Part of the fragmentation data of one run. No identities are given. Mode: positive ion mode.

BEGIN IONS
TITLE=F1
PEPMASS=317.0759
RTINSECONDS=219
98.9809 43
147.0621 29
149.1375 24
167.8402 37
170.9923 18
171.0756 30
173.9453 46
176.0328 44
182.9964 23
201.0079 31
202.9820 36
215.0173 37
231.0144 15
231.0779 36
249.0216 34
251.0984 21
254.0744 43
267.1708 27
299.2602 36
315.1389 37
315.1774 45
315.2240 100
END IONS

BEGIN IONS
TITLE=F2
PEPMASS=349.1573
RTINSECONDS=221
105.0716 57
117.0692 62
128.0863 59
137.0945 58
142.0547 61
180.9616 52
201.0304 65
205.9953 80
211.1278 78
223.1698 54
224.1281 42
233.1515 42
238.0691 100
250.9785 32
275.2452 49
285.3529 33
286.7024 72
303.1176 42
309.0919 33
313.1671 58
318.3615 35
318.7771 35
331.2032 57
331.2285 64
333.1907 46
347.1588 48
347.2033 62
END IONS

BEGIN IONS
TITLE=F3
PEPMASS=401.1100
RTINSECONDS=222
109.0658 27
142.0403 28
147.0450 31
147.0812 30
148.9089 37
157.0727 33
181.0471 34
181.1515 42
193.2272 32
208.0939 28
217.0872 64
217.1347 37
218.0741 36
230.1347 34
231.0897 40
235.0755 30
235.7931 39
245.1426 47
248.0769 29
249.0840 31
277.0936 40
279.0979 33
299.0946 31
300.0865 39
311.0960 34
330.1017 29
331.1226 31
337.1103 32
351.1558 36
352.1260 36
362.2197 28
369.9678 46
370.1286 32
370.9560 38
383.1492 100
399.1866 31
END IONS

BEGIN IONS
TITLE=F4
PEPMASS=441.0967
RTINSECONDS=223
98.9881 71
121.0686 56
149.0280 66
151.9033 87
163.1148 59
167.0316 57
167.0727 63
177.1194 62
180.1139 81
188.1029 78
189.9935 56
194.1357 76
216.0776 53
227.0840 87
245.1365 68
293.1502 54
300.0212 66
305.1407 56
338.1452 62
352.8846 81
357.1665 60
380.1224 54
381.1940 71
382.2671 65
382.6562 85
403.2177 69
403.8213 59
409.6606 65
411.1522 54
414.1031 76
421.4119 62
425.2688 100
438.2499 82
439.2190 93
439.2542 71
439.2974 59
END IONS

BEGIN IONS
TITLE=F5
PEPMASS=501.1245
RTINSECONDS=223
143.1168 15
145.0875 15
158.9434 21
167.0821 28
187.2061 20
191.1005 17
219.0744 14
224.9749 19
235.0757 19
237.1549 20
272.0619 27
288.0787 16
294.1152 13
316.1178 20
344.6901 12
350.1833 22
351.0478 21
361.0808 12
362.1366 13
411.1442 24
413.2733 16
416.1221 18
439.0981 17
441.1495 100
441.2858 10
442.1512 63
443.1473 16
457.3648 18
482.1757 18
484.1966 26
485.2393 15
487.3105 16
488.5369 17
499.1544 13
499.2300 17
499.2611 17
END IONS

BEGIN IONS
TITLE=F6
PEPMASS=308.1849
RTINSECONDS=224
107.0883 64
130.0462 96
136.0712 66
151.1146 88
167.0676 88
178.1192 72
215.0287 100
215.1484 100
222.9825 70
243.0659 40
249.1105 98
262.2172 66
265.0670 60
289.0556 96
289.2146 56
289.7055 100
290.2054 80
290.2342 82
291.1909 36
291.2215 76
END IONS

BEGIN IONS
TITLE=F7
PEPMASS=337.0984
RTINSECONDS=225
109.0598 32
119.8653 4
123.0848 35
147.0476 28
177.0878 20
189.0896 23
191.0787 27
293.2288 19
303.2287 31
313.0546 17
314.1011 16
335.1873 50
335.2646 18
337.1005 100
END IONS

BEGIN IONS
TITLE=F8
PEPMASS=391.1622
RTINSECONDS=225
110.1493 36
134.1031 62
186.0971 38
215.0377 33
227.1322 34
233.8997 38
235.9982 38
252.0832 36
255.0555 46
258.2466 59
259.2485 30
263.1366 39
264.9150 30
276.0714 41
278.0621 47
285.0741 30
304.9985 34
321.1586 38
323.1051 44
323.1873 33
326.1167 45
327.1597 38
329.2470 47
332.9548 33
337.3008 50
348.1014 40
350.2656 39
354.2544 32
355.9006 46
359.1628 51
373.1827 36
374.1874 36
389.0711 45
389.1871 65
389.2458 100
389.3695 38
END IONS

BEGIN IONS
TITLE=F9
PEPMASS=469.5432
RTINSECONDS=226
105.0738 28
123.0518 29
124.0803 28
134.0917 32
166.0919 37
191.1008 26
221.1355 39
230.1836 26
243.1501 27
250.8181 29
255.0525 26
270.1686 29
287.1714 26
296.9722 26
307.1537 29
311.1670 27
329.8723 44
331.1203 29
339.0466 32
349.2016 34
350.9217 32
359.1556 29
411.1489 26
415.2384 26
417.3212 27
431.2283 29
449.2153 41
450.2523 32
452.9715 27
461.9263 35
466.2990 24
467.2118 48
467.2642 100
467.6923 42
END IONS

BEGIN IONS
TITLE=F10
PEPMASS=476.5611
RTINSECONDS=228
133.0885 100
151.0366 67
157.0651 67
163.0414 95
173.0647 70
177.1091 100
187.0893 88
194.8353 63
221.1371 74
223.1255 98
223.1611 60
231.0659 61
234.1525 65
252.2350 86
261.7924 75
267.0961 79
277.1206 84
278.1651 77
287.1207 74
294.1736 65
300.9358 68
313.1991 68
314.1048 63
337.1329 74
365.1387 98
392.1390 65
413.2639 77
414.0591 89
439.2238 68
443.2701 68
450.0622 75
451.0464 72
458.2383 81
460.1145 82
465.7018 84
469.2686 81
END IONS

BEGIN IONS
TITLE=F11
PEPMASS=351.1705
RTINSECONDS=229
107.9735 49
122.9722 35
131.0376 28
151.0487 47
181.0821 41
192.0232 36
218.1771 45
241.1586 31
269.0638 19
288.9543 40
313.1319 30
313.1741 33
317.2618 40
321.1620 23
332.3776 8
335.1806 20
335.2353 38
347.6559 29
349.1639 33
349.1953 100
END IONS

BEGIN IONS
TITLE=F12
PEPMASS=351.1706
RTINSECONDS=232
95.0703 41
104.1113 48
109.0661 44
125.1310 25
153.0979 41
165.0907 42
174.9995 31
179.0822 64
191.1091 28
192.0759 33
195.1216 54
211.1281 34
212.1442 56
220.0095 34
234.0764 33
261.2358 41
270.9050 47
272.1740 45
279.1684 46
282.9583 53
289.2930 19
298.1256 33
307.0701 41
307.1956 45
315.0932 47
315.1426 40
317.1276 20
317.1772 46
333.2166 92
334.2054 26
336.1837 22
349.1935 100
END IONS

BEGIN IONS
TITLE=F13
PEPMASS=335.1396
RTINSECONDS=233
120.1575 64
143.1075 79
144.9631 72
151.0856 93
165.0652 36
167.0833 71
181.0931 88
181.1654 33
184.9372 100
188.0706 52
195.0965 85
201.0533 85
202.9538 86
251.1176 76
251.2753 41
254.1857 57
273.0415 22
273.0875 91
291.1576 67
304.0265 59
305.1031 24
305.1483 69
312.1331 55
315.1992 41
319.2645 55
330.3749 45
332.0988 28
332.9734 16
333.1259 81
333.1637 74
END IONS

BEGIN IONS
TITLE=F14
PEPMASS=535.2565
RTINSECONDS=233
102.1250 85
132.9903 67
133.0913 77
137.0598 63
148.0824 68
155.1062 72
174.1057 72
177.0774 52
177.1091 52
191.0682 59
191.8085 52
212.1385 79
221.1347 63
223.1345 56
226.1768 68
265.1096 71
265.1647 77
270.9738 51
287.1748 65
298.6790 87
313.9992 51
321.1768 69
323.1054 55
331.1095 53
340.1578 55
360.0726 75
401.1473 59
457.7232 68
462.2729 59
477.1516 53
479.3057 75
485.2947 68
492.1953 69
497.6938 75
533.3064 89
533.5484 100
END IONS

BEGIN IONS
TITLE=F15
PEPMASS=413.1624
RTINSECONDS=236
110.0200 78
130.0760 59
162.1053 62
173.0884 62
189.0926 100
213.1077 86
224.9813 56
250.1725 49
265.0903 44
266.0762 68
297.1610 76
301.1294 56
313.1289 70
327.1169 63
336.2386 71
338.9735 63
344.1222 37
347.2188 76
353.0649 63
357.1748 70
359.1520 56
367.1800 54
369.0776 46
372.1078 71
375.2660 78
383.1867 56
390.1675 76
394.1832 71
394.2227 67
396.2760 52
401.1594 73
411.1653 54
411.2133 70
411.2702 83
411.3227 71
411.3531 57
END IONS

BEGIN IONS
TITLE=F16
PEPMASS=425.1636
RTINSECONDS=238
143.0363 67
143.8871 52
170.9120 55
171.0786 79
195.0856 62
204.8009 38
210.0916 100
214.1199 57
222.0837 55
253.1464 55
256.9759 88
259.7908 48
275.9727 47
277.0415 48
277.1807 60
299.0922 76
312.2037 59
313.1925 69
324.1009 50
328.0500 60
336.9690 71
339.2119 48
341.2233 91
363.2101 67
364.1019 69
385.1957 59
388.2245 81
389.1857 34
396.2406 59
406.2094 76
407.1524 69
407.2086 59
415.2835 53
423.1958 72
423.2324 81
425.1634 59
END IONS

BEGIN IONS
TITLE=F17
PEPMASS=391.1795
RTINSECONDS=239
111.0809 38
127.1223 40
139.0817 50
143.1053 46
152.8421 48
165.1114 63
167.0321 45
167.0835 41
192.0045 61
206.1187 39
207.9168 42
213.1050 37
217.1502 36
231.1248 76
233.0792 36
245.1435 53
246.1384 40
277.2172 52
299.0957 66
306.0601 41
309.1033 40
309.1278 38
313.0623 44
327.6573 56
329.2008 41
355.1284 57
356.2255 40
357.1714 56
369.1812 40
372.1542 53
373.2221 100
374.9734 45
375.2162 40
386.1650 42
389.1860 43
389.3351 42
END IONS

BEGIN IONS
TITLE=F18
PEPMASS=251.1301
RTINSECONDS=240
91.0566 66
125.0042 84
126.9540 66
142.9695 65
154.9947 59
157.1226 51
161.1313 63
176.9318 69
191.0211 70
192.0980 75
201.1323 45
203.0701 77
203.0928 53
207.1454 46
213.1105 35
224.1404 56
225.0679 48
232.0769 56
232.7388 25
233.1458 45
233.8117 23
238.2783 76
246.8129 79
249.1453 100
249.1883 46
END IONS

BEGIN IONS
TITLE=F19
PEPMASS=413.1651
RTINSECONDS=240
123.0827 58
129.0726 70
150.1039 70
159.1169 63
164.9016 85
194.1943 43
211.1021 66
215.1255 63
217.1470 60
245.1463 39
310.1254 88
334.9225 45
345.2230 55
348.1056 58
349.0084 57
353.2892 46
355.2218 49
360.2502 43
371.0988 64
396.1650 48
396.4264 9
397.1637 88
407.8832 18
411.1996 100
411.2419 57
411.2782 52
411.3341 31
411.3751 60
END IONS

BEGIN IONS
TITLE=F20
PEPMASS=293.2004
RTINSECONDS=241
97.9458 33
128.8511 25
134.0849 17
142.1229 43
148.1938 26
156.1538 22
158.1544 38
160.1357 100
161.0555 44
161.1416 35
165.1368 37
169.1423 27
205.0001 17
209.9472 26
217.1558 31
239.1823 16
245.0747 30
248.1214 53
265.0741 32
273.2115 40
274.1903 27
275.1995 23
280.1269 28
291.1101 21
291.1576 49
291.2255 25
291.2595 6
END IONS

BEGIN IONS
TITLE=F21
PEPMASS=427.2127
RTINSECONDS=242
107.0865 57
137.0598 82
146.1011 49
165.9741 100
181.1280 33
185.8640 49
195.1078 51
197.0555 89
207.1025 72
225.1038 67
226.1350 77
264.1193 61
266.1931 79
291.0797 64
307.2481 67
311.1883 90
313.2029 74
323.2237 59
325.1800 38
326.0382 41
335.2173 52
342.2311 75
349.0122 36
371.1565 49
382.1980 62
387.1117 74
388.9579 69
396.1176 49
408.2532 70
409.2590 72
409.9477 38
425.1140 69
425.2237 67
425.2390 51
425.2553 41
425.2810 46
END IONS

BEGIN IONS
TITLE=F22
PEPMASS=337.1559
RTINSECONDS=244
82.9063 29
103.0138 16
167.0784 73
186.9970 68
263.7605 48
267.0835 53
283.1761 35
291.0832 36
295.1270 52
313.1995 34
329.1718 42
335.1794 100
335.2171 45
337.1553 44
END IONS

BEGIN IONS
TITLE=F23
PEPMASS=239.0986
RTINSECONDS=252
105.0367 100
105.1372 11
117.0945 26
139.1177 30
163.0777 96
164.0813 28
171.1098 28
195.9733 23
211.0763 31
237.1219 17
END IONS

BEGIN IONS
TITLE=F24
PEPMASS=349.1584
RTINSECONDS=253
111.0473 34
124.9976 26
151.1102 34
161.1390 29
163.0442 49
168.0779 35
224.0870 20
235.7603 27
237.1036 34
257.2536 39
277.2140 34
293.2056 25
293.2431 16
295.2283 41
312.2213 40
322.1586 39
330.2053 32
333.2134 23
347.1833 100
END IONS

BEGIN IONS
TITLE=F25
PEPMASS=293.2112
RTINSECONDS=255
99.0478 27
125.0977 24
133.8293 27
137.1321 20
142.1286 28
156.9207 20
160.1335 100
161.1397 38
171.1072 9
193.9810 21
231.9715 25
235.1373 24
250.1097 31
254.0114 25
273.2160 48
276.1942 21
277.2237 28
279.2019 30
286.7031 30
290.7810 21
291.0831 28
291.1646 24
END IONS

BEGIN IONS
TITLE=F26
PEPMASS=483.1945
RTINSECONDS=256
178.0692 49
184.0697 59
211.0762 57
233.1702 49
237.0912 47
240.1004 62
242.1119 41
265.0839 57
267.0704 46
283.1392 49
283.1626 57
288.1875 61
308.1662 51
309.0786 53
309.2080 46
315.1146 54
354.2100 76
370.1335 39
381.1367 58
384.9417 57
385.1682 50
412.1545 45
422.1567 62
423.1386 35
431.7164 100
449.7841 46
463.1592 77
464.2347 45
465.2472 57
467.7874 58
468.3513 50
468.9027 87
476.7650 65
481.1069 38
481.2556 51
481.3033 51
END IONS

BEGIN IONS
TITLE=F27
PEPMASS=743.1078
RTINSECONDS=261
144.0733 42
160.0571 56
207.0658 51
215.1285 39
309.1065 39
339.1934 44
343.1041 36
354.2137 35
357.1560 46
383.1127 45
386.1412 37
413.7356 49
414.0676 44
450.2357 42
467.2580 37
478.9486 42
483.9656 37
490.7396 54
523.3156 40
527.2196 36
551.1910 43
607.1636 48
638.1663 35
676.0844 38
676.5139 100
689.5520 38
695.0917 44
699.1952 46
699.7057 42
711.2491 49
728.7253 48
737.3078 35
741.2305 44
741.4363 47
END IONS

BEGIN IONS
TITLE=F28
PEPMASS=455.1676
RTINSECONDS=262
123.0849 40
125.0953 37
133.0867 45
149.0842 59
189.0899 32
222.0835 46
232.1230 39
264.2841 20
267.1386 31
283.0186 44
285.2794 36
288.0726 40
291.1950 47
315.9311 38
319.3393 38
336.0999 36
343.8859 44
351.2798 39
380.2281 37
387.4326 23
392.1708 40
393.1448 26
409.0898 57
413.2581 25
416.2367 34
417.3052 35
418.2325 28
420.1433 46
425.1261 40
428.1472 21
435.2587 30
451.1651 38
452.1801 45
452.2433 37
453.2422 100
453.2822 37
END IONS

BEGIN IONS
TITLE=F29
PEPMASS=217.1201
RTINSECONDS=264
107.0865 83
111.1185 58
118.9240 89
152.9601 47
155.0716 67
173.1461 70
175.0786 52
177.0904 100
177.1569 19
179.0717 89
193.0010 66
197.2513 19
205.1028 69
215.0847 67
215.1227 64
END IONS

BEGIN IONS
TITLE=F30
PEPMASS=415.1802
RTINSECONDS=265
97.1047 72
112.9826 42
114.9561 68
117.0414 90
143.1075 65
172.1106 100
178.1275 63
189.1199 80
191.0734 60
209.1205 82
217.0532 88
220.8102 72
226.9525 58
227.0695 62
227.1259 87
228.9896 55
229.1432 58
251.1397 82
264.1223 78
268.1412 68
296.0984 53
342.8312 87
354.1050 80
357.1032 68
387.3973 80
393.7999 57
395.1991 68
397.2284 58
398.2351 45
398.2669 52
399.2126 68
400.2471 67
403.8261 67
412.2109 70
413.2329 98
413.2701 73
END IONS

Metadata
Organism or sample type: Homo sapiens
Mass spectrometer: maXis
Extract: ethanol-water (1:1)
Clinical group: healthy
Material: skin swab
Method: electrospray ionization (positive), C18 reverse phase, maXis Impact
Dataset: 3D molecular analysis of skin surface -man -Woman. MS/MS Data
